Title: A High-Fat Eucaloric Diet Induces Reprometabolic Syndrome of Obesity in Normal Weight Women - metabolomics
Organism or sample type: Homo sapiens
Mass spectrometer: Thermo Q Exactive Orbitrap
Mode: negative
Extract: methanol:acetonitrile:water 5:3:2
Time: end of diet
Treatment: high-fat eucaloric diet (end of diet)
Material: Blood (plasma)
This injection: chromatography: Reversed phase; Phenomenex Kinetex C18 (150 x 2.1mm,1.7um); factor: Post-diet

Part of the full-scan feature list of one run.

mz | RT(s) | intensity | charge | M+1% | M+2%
186.038 | 39 | 4.5e4 | - | - | -
282.120 | 39 | 2.4e5 | - | - | -
151.060 | 39 | 1.5e5 | - | - | -
307.115 | 39 | 1.4e5 | - | - | -
144.065 | 39 | 1.3e5 | - | - | -
157.036 | 39 | 1.1e5 | - | - | -
204.981 | 39 | 8.4e4 | - | - | -
168.066 | 39 | 6.7e4 | - | - | -
156.027 | 39 | 2.9e4 | - | - | -
178.050 | 39 | 4.8e5 | - | - | -
306.167 | 39 | 2.0e5 | - | - | -
366.109 | 39 | 1.3e5 | - | - | -
162.076 | 39 | 7.8e4 | - | - | -
132.065 | 39 | 7.2e4 | - | - | -
261.059 | 39 | 5.7e4 | - | - | -
341.109 | 39 | 5.3e4 | - | - | -
547.169 | 39 | 4.1e4 | - | - | -
261.979 | 39 | 4.0e4 | - | - | -
206.103 | 40 | 4.8e5 | - | - | -
340.161 | 40 | 2.0e5 | - | - | -
196.074 | 40 | 1.9e5 | - | - | -
176.092 | 40 | 1.3e5 | - | - | -
142.050 | 40 | 1.3e5 | - | - | -
222.098 | 40 | 9.1e4 | - | - | -
258.075 | 40 | 7.6e4 | - | - | -
379.069 | 40 | 4.9e4 | - | - | -
227.104 | 40 | 4.9e4 | - | - | -
321.081 | 40 | 4.6e4 | - | - | -
139.000 | 40 | 2.7e4 | - | - | -
151.039 | 40 | 3.7e5 | - | - | -
199.037 | 40 | 2.7e5 | - | - | -
279.039 | 40 | 5.3e5 | - | - | -
197.067 | 40 | 4.6e5 | 1 | 17 | -
241.119 | 40 | 4.3e5 | - | - | -
151.025 | 40 | 3.3e5 | - | - | -
137.023 | 40 | 2.8e5 | - | - | -
328.108 | 40 | 2.5e5 | - | - | -
182.045 | 40 | 2.4e5 | - | - | -
245.078 | 40 | 2.3e5 | - | - | -
101.059 | 40 | 2.3e5 | - | - | -
334.126 | 40 | 2.0e5 | - | - | -
157.086 | 40 | 1.8e5 | - | - | -
140.009 | 40 | 1.6e5 | - | - | -
134.027 | 40 | 1.5e5 | - | - | -
281.036 | 40 | 1.4e5 | - | - | -
187.108 | 40 | 1.2e5 | - | - | -
145.086 | 40 | 1.1e5 | - | - | -
161.038 | 40 | 9.5e4 | - | - | -
184.058 | 40 | 8.5e4 | - | - | -
160.061 | 40 | 6.1e4 | - | - | -
165.018 | 40 | 5.5e4 | - | - | -
382.980 | 40 | 3.6e4 | - | - | -
171.102 | 41 | 1.1e5 | - | - | -
202.048 | 41 | 1.1e5 | - | - | -
130.943 | 41 | 2.3e5 | - | - | -
100.932 | 41 | 1.9e5 | - | - | -
153.016 | 41 | 1.2e5 | - | - | -
171.047 | 41 | 8.5e4 | - | - | -
283.030 | 41 | 6.6e4 | - | - | -
151.050 | 41 | 5.7e4 | - | - | -
160.935 | 41 | 5.7e4 | - | - | -
237.015 | 41 | 4.8e4 | - | - | -
142.995 | 41 | 4.6e4 | - | - | -
488.035 | 41 | 3.8e4 | - | - | -
205.052 | 41 | 3.7e4 | - | - | -
347.014 | 41 | 3.1e4 | - | - | -
417.084 | 41 | 2.7e4 | - | - | -
144.915 | 41 | 2.6e4 | - | - | -
96.055 | 41 | 2.6e4 | - | - | -
171.077 | 41 | 2.6e4 | - | - | -
384.974 | 41 | 2.2e4 | - | - | -
127.075 | 41 | 2.0e4 | - | - | -
115.075 | 41 | 3.8e5 | - | - | -
321.966 | 41 | 2.5e5 | - | - | -
283.994 | 41 | 2.3e5 | - | - | -
143.915 | 41 | 2.3e5 | - | - | -
381.978 | 41 | 2.1e5 | - | - | -
285.002 | 41 | 1.3e5 | 1 | 21 | -
116.971 | 41 | 1.3e5 | - | - | -
134.046 | 41 | 8.2e4 | - | - | -
313.053 | 41 | 7.6e4 | - | - | -
171.946 | 41 | 6.9e4 | - | - | -
441.059 | 41 | 6.6e4 | - | - | -
161.099 | 41 | 5.4e4 | - | - | -
319.008 | 41 | 5.0e4 | - | - | -
178.972 | 41 | 4.8e4 | - | - | -
252.039 | 41 | 4.6e4 | - | - | -
294.994 | 41 | 4.4e4 | - | - | -
128.971 | 41 | 4.2e4 | - | - | -
93.000 | 41 | 3.8e4 | - | - | -
118.968 | 41 | 3.8e4 | - | - | -
509.094 | 41 | 3.5e4 | - | - | -
546.040 | 41 | 3.4e4 | - | - | -
255.233 | 41 | 2.7e4 | - | - | -
307.959 | 41 | 2.4e4 | - | - | -
630.992 | 41 | 2.2e4 | - | - | -
101.932 | 41 | 2.1e4 | - | - | -
154.927 | 42 | 8.2e4 | - | - | -
156.022 | 42 | 4.8e4 | - | - | -
201.025 | 42 | 2.8e4 | - | - | -
